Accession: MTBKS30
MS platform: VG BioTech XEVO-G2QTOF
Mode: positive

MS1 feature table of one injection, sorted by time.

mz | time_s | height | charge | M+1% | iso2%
90.505 | 388 | 3.3e2 | - | - | -
393.314 | 388 | 1.7e2 | - | - | -
186.958 | 388 | 1.6e2 | - | - | -
153.130 | 388 | 2.5e2 | - | - | -
237.154 | 388 | 1.3e2 | - | - | -
139.111 | 388 | 1.3e2 | - | - | -
171.988 | 389 | 1.5e2 | - | - | -
131.533 | 389 | 1.3e2 | - | - | -
223.990 | 389 | 2.0e2 | - | - | -
143.043 | 389 | 1.4e2 | - | - | -
130.008 | 389 | 3.5e2 | - | - | -
111.520 | 389 | 2.1e2 | - | - | -
182.982 | 389 | 1.8e2 | - | - | -
143.039 | 389 | 1.5e2 | - | - | -
439.294 | 389 | 1.4e2 | - | - | -
91.503 | 390 | 1.3e2 | - | - | -
130.014 | 390 | 1.3e2 | - | - | -
102.013 | 390 | 2.1e2 | - | - | -
143.072 | 390 | 1.8e2 | - | - | -
527.246 | 391 | 3.0e2 | 1 | 47 | -
535.228 | 391 | 2.5e2 | - | - | -
417.236 | 391 | 2.0e2 | - | - | -
1015.512 | 391 | 2.9e2 | - | - | -
417.248 | 391 | 2.2e2 | - | - | -
171.993 | 391 | 2.0e2 | - | - | -
365.141 | 391 | 1.4e2 | - | - | -
471.286 | 391 | 4.7e2 | - | - | -
125.096 | 391 | 4.3e2 | - | - | -
311.198 | 391 | 4.3e2 | - | - | -
527.235 | 391 | 3.5e2 | - | - | -
197.152 | 391 | 2.5e2 | - | - | -
455.286 | 391 | 2.5e2 | - | - | -
268.178 | 391 | 2.5e2 | - | - | -
535.237 | 391 | 2.2e2 | 1 | 38 | -
517.225 | 391 | 1.5e2 | - | - | -
469.249 | 391 | 1.5e2 | - | - | -
188.959 | 391 | 1.4e2 | - | - | -
454.272 | 392 | 3.3e2 | - | - | -
455.270 | 392 | 3.3e2 | 1 | 31 | -
111.522 | 392 | 3.1e2 | - | - | -
265.158 | 392 | 2.2e2 | - | - | -
295.229 | 392 | 2.0e2 | - | - | -
143.105 | 392 | 1.3e2 | - | - | -
454.267 | 392 | 3.9e2 | - | - | -
534.344 | 392 | 3.2e2 | - | - | -
294.196 | 392 | 1.7e2 | - | - | -
516.322 | 394 | 2.1e2 | 1 | 42 | -
143.042 | 394 | 1.4e2 | - | - | -
509.224 | 395 | 2.1e2 | 1 | 43 | -
128.951 | 395 | 1.9e2 | - | - | -
253.180 | 395 | 1.3e2 | - | - | -
509.230 | 395 | 2.8e2 | 1 | 33 | -
516.342 | 395 | 2.1e2 | - | - | -
567.223 | 395 | 1.5e2 | - | - | -
169.979 | 395 | 3.0e2 | - | - | -
163.039 | 395 | 2.7e2 | - | - | -
112.519 | 395 | 1.6e2 | - | - | -
110.023 | 395 | 1.5e2 | - | - | -
185.152 | 396 | 1.9e2 | - | - | -
199.986 | 396 | 1.3e2 | - | - | -
184.985 | 396 | 3.9e2 | - | - | -
439.281 | 396 | 1.6e2 | - | - | -
186.984 | 396 | 1.5e2 | - | - | -
148.059 | 396 | 1.4e2 | - | - | -
295.223 | 396 | 2.4e2 | - | - | -
188.959 | 396 | 2.0e2 | - | - | -
285.181 | 396 | 1.3e2 | - | - | -
113.016 | 397 | 1.6e2 | - | - | -
223.987 | 397 | 1.6e2 | - | - | -
90.506 | 397 | 3.0e2 | - | - | -
143.039 | 398 | 1.9e2 | - | - | -
156.993 | 398 | 1.6e2 | - | - | -
589.186 | 398 | 1.3e2 | - | - | -
439.294 | 398 | 1.3e2 | - | - | -
158.005 | 398 | 2.6e2 | - | - | -
469.252 | 398 | 2.5e2 | - | - | -
113.019 | 398 | 1.6e2 | - | - | -
130.052 | 398 | 1.3e2 | - | - | -
552.227 | 399 | 3.7e2 | - | - | -
169.975 | 399 | 3.0e2 | - | - | -
535.230 | 399 | 2.4e2 | - | - | -
143.041 | 399 | 1.6e2 | - | - | -
223.991 | 399 | 1.4e2 | - | - | -
433.234 | 399 | 2.1e2 | - | - | -
527.190 | 399 | 1.5e2 | - | - | -
295.226 | 399 | 1.4e2 | - | - | -
435.249 | 399 | 3.4e2 | - | - | -
163.040 | 399 | 2.0e2 | - | - | -
90.503 | 399 | 1.8e2 | - | - | -
139.113 | 399 | 1.5e2 | - | - | -
567.224 | 399 | 1.3e2 | - | - | -
486.291 | 400 | 2.2e2 | - | - | -
534.209 | 400 | 1.8e2 | - | - | -
130.009 | 400 | 1.7e2 | - | - | -
381.134 | 400 | 2.8e2 | - | - | -
139.986 | 400 | 2.4e2 | - | - | -
552.216 | 400 | 2.0e2 | - | - | -
689.201 | 400 | 2.1e2 | - | - | -
265.162 | 400 | 1.6e2 | - | - | -
552.241 | 401 | 3.2e2 | - | - | -
186.957 | 401 | 2.4e2 | - | - | -
553.240 | 401 | 2.0e2 | - | - | -
509.239 | 401 | 1.5e2 | - | - | -
451.236 | 401 | 1.8e2 | - | - | -
223.987 | 401 | 1.8e2 | - | - | -
766.382 | 401 | 2.3e2 | - | - | -
311.224 | 401 | 1.3e2 | - | - | -
148.061 | 401 | 1.6e2 | - | - | -
267.179 | 401 | 1.4e2 | - | - | -
525.218 | 401 | 1.3e2 | - | - | -
405.284 | 402 | 3.3e2 | - | - | -
255.211 | 402 | 3.0e2 | - | - | -
750.407 | 402 | 2.6e2 | - | - | -
406.281 | 402 | 2.3e2 | - | - | -
788.338 | 402 | 2.1e2 | - | - | -
441.298 | 402 | 2.1e2 | - | - | -
184.989 | 402 | 2.0e2 | - | - | -
532.337 | 402 | 1.8e2 | - | - | -
293.214 | 402 | 1.6e2 | - | - | -
487.272 | 402 | 1.4e2 | - | - | -
149.929 | 402 | 1.3e2 | - | - | -
157.996 | 404 | 2.1e2 | - | - | -
691.370 | 404 | 1.6e2 | - | - | -
455.271 | 405 | 2.7e2 | 1 | 35 | -
437.261 | 405 | 1.8e2 | - | - | -
188.959 | 405 | 1.7e2 | - | - | -
171.142 | 405 | 3.0e2 | - | - | -
564.354 | 406 | 1.5e2 | - | - | -
171.994 | 406 | 2.1e2 | - | - | -
223.171 | 406 | 1.8e2 | - | - | -
689.381 | 406 | 1.6e2 | - | - | -
141.979 | 406 | 1.6e2 | - | - | -
91.506 | 406 | 1.4e2 | - | - | -
455.280 | 406 | 4.0e2 | - | - | -
112.521 | 406 | 2.2e2 | - | - | -
128.953 | 407 | 2.1e2 | - | - | -
315.193 | 407 | 1.5e2 | - | - | -
182.958 | 407 | 1.3e2 | - | - | -
186.978 | 407 | 2.2e2 | - | - | -
485.241 | 407 | 2.1e2 | - | - | -
451.236 | 407 | 1.9e2 | - | - | -
110.020 | 407 | 3.5e2 | - | - | -
186.966 | 407 | 1.4e2 | - | - | -
183.136 | 407 | 1.4e2 | - | - | -
102.013 | 407 | 1.3e2 | - | - | -
153.128 | 407 | 2.5e2 | - | - | -
147.932 | 407 | 2.2e2 | - | - | -
455.272 | 407 | 2.2e2 | - | - | -
517.218 | 407 | 1.6e2 | - | - | -
90.506 | 408 | 2.4e2 | - | - | -
284.173 | 408 | 2.3e2 | - | - | -
485.253 | 408 | 1.4e2 | - | - | -
111.519 | 408 | 2.8e2 | - | - | -
186.957 | 408 | 1.7e2 | - | - | -
171.138 | 408 | 1.7e2 | - | - | -
153.125 | 408 | 2.2e2 | - | - | -
130.050 | 408 | 1.8e2 | - | - | -
171.145 | 408 | 1.7e2 | - | - | -
502.281 | 408 | 1.6e2 | - | - | -
112.518 | 408 | 1.4e2 | - | - | -
128.949 | 408 | 2.2e2 | - | - | -
190.957 | 408 | 1.4e2 | - | - | -
163.035 | 409 | 1.4e2 | - | - | -
223.171 | 409 | 1.9e2 | - | - | -
188.955 | 409 | 1.7e2 | - | - | -
431.211 | 409 | 1.8e2 | - | - | -
169.977 | 409 | 2.6e2 | - | - | -
419.254 | 409 | 1.9e2 | - | - | -
599.313 | 409 | 1.5e2 | - | - | -
195.995 | 409 | 1.4e2 | - | - | -
405.265 | 409 | 1.3e2 | - | - | -
488.308 | 409 | 2.6e2 | 1 | 50 | 44
567.213 | 409 | 1.7e2 | - | - | -
171.150 | 409 | 1.7e2 | - | - | -
211.168 | 409 | 1.3e2 | - | - | -
454.263 | 410 | 4.3e2 | - | - | -
490.322 | 410 | 3.4e2 | - | - | -
295.223 | 410 | 3.2e2 | - | - | -
269.198 | 410 | 2.2e2 | - | - | -
438.262 | 410 | 2.0e2 | - | - | -
265.155 | 410 | 1.7e2 | - | - | -
269.191 | 410 | 3.4e2 | - | - | -
454.269 | 410 | 3.0e2 | - | - | -
149.932 | 410 | 2.5e2 | - | - | -
506.314 | 410 | 2.0e2 | 1 | 46 | -
295.208 | 410 | 1.6e2 | - | - | -
489.302 | 410 | 1.6e2 | - | - | -
155.108 | 410 | 1.3e2 | - | - | -
436.257 | 410 | 1.3e2 | - | - | -
199.170 | 410 | 1.2e2 | - | - | -
518.347 | 410 | 3.4e2 | - | - | -
471.274 | 410 | 3.0e2 | - | - | -
455.288 | 410 | 3.0e2 | - | - | -
534.337 | 410 | 2.6e2 | - | - | -
511.249 | 411 | 1.8e2 | - | - | -
156.989 | 411 | 1.7e2 | - | - | -
488.286 | 411 | 1.6e2 | - | - | -
223.985 | 411 | 2.4e2 | - | - | -
295.227 | 411 | 1.6e2 | - | - | -
527.245 | 411 | 2.2e2 | - | - | -
425.306 | 413 | 4.7e2 | - | - | -
266.632 | 413 | 4.4e2 | - | - | -
107.086 | 413 | 4.1e2 | - | - | -
634.322 | 413 | 2.9e2 | - | - | -
293.612 | 413 | 2.1e2 | - | - | -
997.505 | 413 | 2.0e2 | - | - | -
997.529 | 413 | 1.9e2 | - | - | -
211.110 | 413 | 1.5e2 | - | - | -
518.309 | 415 | 4.0e2 | - | - | -
509.251 | 415 | 3.6e2 | - | - | -
263.142 | 415 | 3.5e2 | - | - | -
397.219 | 415 | 2.5e2 | - | - | -
530.313 | 417 | 2.8e2 | - | - | -
158.155 | 418 | 3.4e2 | - | - | -
181.123 | 418 | 2.4e2 | - | - | -
186.953 | 418 | 2.1e2 | - | - | -
113.016 | 419 | 2.0e2 | - | - | -
111.520 | 422 | 2.4e2 | - | - | -
472.279 | 422 | 2.3e2 | - | - | -
424.298 | 422 | 1.5e2 | - | - | -
156.989 | 422 | 1.4e2 | - | - | -
417.236 | 422 | 3.4e2 | - | - | -
186.982 | 422 | 1.7e2 | - | - | -
441.302 | 422 | 4.5e2 | - | - | -
130.965 | 422 | 1.7e2 | - | - | -
539.265 | 423 | 2.7e2 | - | - | -
436.258 | 423 | 2.9e2 | - | - | -
324.217 | 423 | 2.8e2 | - | - | -
405.275 | 423 | 2.8e2 | - | - | -
365.137 | 423 | 2.2e2 | - | - | -
112.519 | 423 | 2.1e2 | - | - | -
141.983 | 423 | 1.4e2 | - | - | -
184.984 | 423 | 3.6e2 | - | - | -
139.989 | 424 | 2.3e2 | - | - | -
509.224 | 424 | 3.5e2 | - | - | -
510.235 | 424 | 2.4e2 | - | - | -
143.038 | 424 | 1.9e2 | - | - | -
533.219 | 424 | 1.8e2 | - | - | -
526.229 | 424 | 1.7e2 | - | - | -
295.229 | 424 | 1.3e2 | - | - | -
539.255 | 424 | 2.0e2 | - | - | -
102.012 | 424 | 1.3e2 | - | - | -
110.019 | 424 | 3.2e2 | - | - | -
90.506 | 425 | 3.4e2 | - | - | -
301.183 | 425 | 1.5e2 | - | - | -
253.216 | 425 | 1.3e2 | - | - | -
154.991 | 425 | 1.3e2 | - | - | -
190.957 | 425 | 2.4e2 | - | - | -
186.958 | 425 | 1.8e2 | - | - | -
130.966 | 426 | 1.9e2 | - | - | -
186.976 | 426 | 1.6e2 | - | - | -
539.266 | 426 | 1.2e2 | - | - | -
532.336 | 426 | 2.3e2 | - | - | -
293.215 | 426 | 2.0e2 | - | - | -
188.955 | 426 | 1.5e2 | - | - | -
488.272 | 426 | 1.3e2 | - | - | -
182.987 | 426 | 1.4e2 | - | - | -
153.129 | 427 | 1.7e2 | - | - | -
139.987 | 427 | 2.6e2 | - | - | -
532.324 | 427 | 2.4e2 | - | - | -
283.163 | 427 | 1.7e2 | - | - | -
253.213 | 427 | 1.5e2 | - | - | -
102.013 | 427 | 1.4e2 | - | - | -
111.521 | 427 | 2.9e2 | - | - | -
311.220 | 427 | 1.2e2 | - | - | -
487.277 | 427 | 3.1e2 | - | - | -
285.181 | 427 | 2.8e2 | - | - | -
91.504 | 427 | 2.0e2 | - | - | -
451.243 | 427 | 1.6e2 | - | - | -
514.314 | 428 | 1.7e2 | - | - | -
485.261 | 428 | 1.7e2 | - | - | -
183.139 | 428 | 1.4e2 | - | - | -
470.259 | 428 | 1.3e2 | - | - | -
90.506 | 428 | 3.4e2 | - | - | -
283.168 | 428 | 2.3e2 | - | - | -
167.142 | 428 | 1.7e2 | - | - | -
530.313 | 428 | 1.6e2 | - | - | -
148.061 | 428 | 1.8e2 | - | - | -
293.210 | 428 | 1.8e2 | - | - | -
183.136 | 428 | 1.5e2 | - | - | -
128.952 | 428 | 2.0e2 | - | - | -
130.007 | 429 | 3.1e2 | - | - | -
485.252 | 429 | 2.7e2 | - | - | -
149.931 | 429 | 2.1e2 | - | - | -
113.058 | 429 | 1.3e2 | - | - | -
435.257 | 429 | 3.1e2 | - | - | -
169.972 | 429 | 1.7e2 | - | - | -
182.961 | 429 | 1.7e2 | - | - | -
188.960 | 429 | 1.5e2 | - | - | -
199.169 | 429 | 1.6e2 | - | - | -
171.995 | 429 | 1.3e2 | - | - | -
285.184 | 429 | 2.5e2 | - | - | -
186.979 | 429 | 2.2e2 | - | - | -
163.039 | 429 | 2.1e2 | - | - | -
488.304 | 429 | 1.8e2 | - | - | -
186.957 | 429 | 1.8e2 | - | - | -
253.217 | 429 | 1.7e2 | - | - | -
167.139 | 429 | 1.7e2 | - | - | -
130.050 | 429 | 1.6e2 | - | - | -
525.213 | 430 | 1.4e2 | - | - | -
507.298 | 430 | 1.3e2 | - | - | -
506.316 | 431 | 3.8e2 | 1 | 47 | -
184.987 | 431 | 3.5e2 | 1 | 15 | 62
527.245 | 431 | 3.2e2 | - | - | -
112.519 | 431 | 2.9e2 | - | - | -
436.255 | 431 | 2.6e2 | - | - | -
143.039 | 431 | 2.1e2 | - | - | -
94.045 | 431 | 2.0e2 | - | - | -
469.266 | 431 | 1.9e2 | - | - | -
147.930 | 431 | 1.9e2 | - | - | -
509.235 | 431 | 1.9e2 | - | - | -
211.170 | 431 | 1.4e2 | - | - | -
506.306 | 431 | 3.7e2 | 1 | 49 | -
190.957 | 431 | 2.3e2 | - | - | -
472.278 | 431 | 1.7e2 | - | - | -
504.292 | 431 | 1.4e2 | - | - | -
471.269 | 432 | 3.2e2 | - | - | -
111.520 | 432 | 3.2e2 | - | - | -
453.249 | 432 | 2.8e2 | - | - | -
284.612 | 432 | 2.0e2 | - | - | -
188.956 | 432 | 1.9e2 | - | - | -
169.977 | 432 | 2.1e2 | - | - | -
184.985 | 433 | 4.7e2 | - | - | -
141.982 | 433 | 1.9e2 | - | - | -
110.022 | 433 | 1.6e2 | - | - | -
295.208 | 433 | 1.5e2 | - | - | -
512.305 | 434 | 2.4e2 | - | - | -
254.087 | 434 | 1.8e2 | - | - | -
195.993 | 434 | 1.5e2 | - | - | -
397.208 | 434 | 1.5e2 | - | - | -
976.493 | 434 | 1.5e2 | - | - | -
149.133 | 434 | 1.3e2 | - | - | -
954.525 | 434 | 4.4e2 | 1 | 37 | -
955.563 | 434 | 2.8e2 | - | - | -
954.555 | 434 | 2.2e2 | - | - | -
975.467 | 435 | 4.3e2 | - | - | -
143.042 | 435 | 1.3e2 | - | - | -
437.270 | 436 | 2.9e2 | - | - | -
512.296 | 436 | 2.3e2 | - | - | -
185.154 | 436 | 1.4e2 | - | - | -
156.990 | 436 | 1.7e2 | - | - | -
509.222 | 436 | 1.6e2 | - | - | -
167.143 | 437 | 1.8e2 | - | - | -
515.332 | 437 | 1.4e2 | - | - | -
102.012 | 438 | 1.4e2 | - | - | -
169.974 | 438 | 2.5e2 | - | - | -
130.967 | 438 | 1.8e2 | - | - | -
90.502 | 438 | 1.7e2 | - | - | -
443.320 | 438 | 2.2e2 | - | - | -
469.260 | 440 | 2.3e2 | - | - | -
111.521 | 440 | 2.6e2 | - | - | -
253.216 | 440 | 1.5e2 | - | - | -
153.127 | 440 | 2.4e2 | - | - | -
514.330 | 440 | 2.3e2 | - | - | -
182.985 | 440 | 1.7e2 | - | - | -
113.019 | 440 | 1.4e2 | - | - | -
269.211 | 440 | 1.4e2 | - | - | -
251.200 | 441 | 1.9e2 | - | - | -
186.978 | 441 | 1.9e2 | - | - | -
112.519 | 441 | 1.8e2 | - | - | -
169.977 | 441 | 1.6e2 | - | - | -
147.933 | 441 | 1.6e2 | - | - | -
128.953 | 441 | 1.4e2 | - | - | -
90.508 | 441 | 2.2e2 | - | - | -
515.314 | 441 | 2.1e2 | - | - | -
499.242 | 441 | 1.7e2 | - | - | -
199.990 | 441 | 1.7e2 | - | - | -
143.038 | 441 | 1.6e2 | - | - | -
284.170 | 441 | 1.4e2 | - | - | -
515.326 | 441 | 1.3e2 | - | - | -
90.505 | 442 | 2.8e2 | - | - | -
223.990 | 442 | 1.6e2 | - | - | -
188.956 | 442 | 1.5e2 | - | - | -
213.184 | 442 | 1.3e2 | - | - | -
110.022 | 442 | 2.6e2 | - | - | -
294.192 | 442 | 1.7e2 | - | - | -
130.049 | 442 | 1.6e2 | - | - | -
515.309 | 442 | 1.5e2 | - | - | -
417.243 | 443 | 2.4e2 | - | - | -
264.099 | 443 | 3.0e2 | - | - | -
528.251 | 443 | 2.1e2 | - | - | -
253.221 | 443 | 2.0e2 | - | - | -
535.343 | 443 | 1.8e2 | - | - | -
275.627 | 443 | 1.3e2 | - | - | -
305.128 | 444 | 2.2e2 | - | - | -
472.287 | 444 | 2.0e2 | - | - | -
199.169 | 444 | 2.0e2 | - | - | -
184.985 | 444 | 4.2e2 | - | - | -
528.243 | 444 | 2.7e2 | - | - | -
285.613 | 444 | 2.5e2 | - | - | -
294.197 | 444 | 2.3e2 | - | - | -
293.208 | 444 | 2.0e2 | - | - | -
285.118 | 444 | 2.0e2 | - | - | -
295.225 | 444 | 1.3e2 | - | - | -
534.341 | 445 | 3.9e2 | - | - | -
527.253 | 445 | 2.8e2 | - | - | -
113.015 | 445 | 1.6e2 | - | - | -
285.187 | 445 | 1.5e2 | - | - | -
535.238 | 445 | 1.8e2 | - | - | -
147.930 | 445 | 1.4e2 | - | - | -
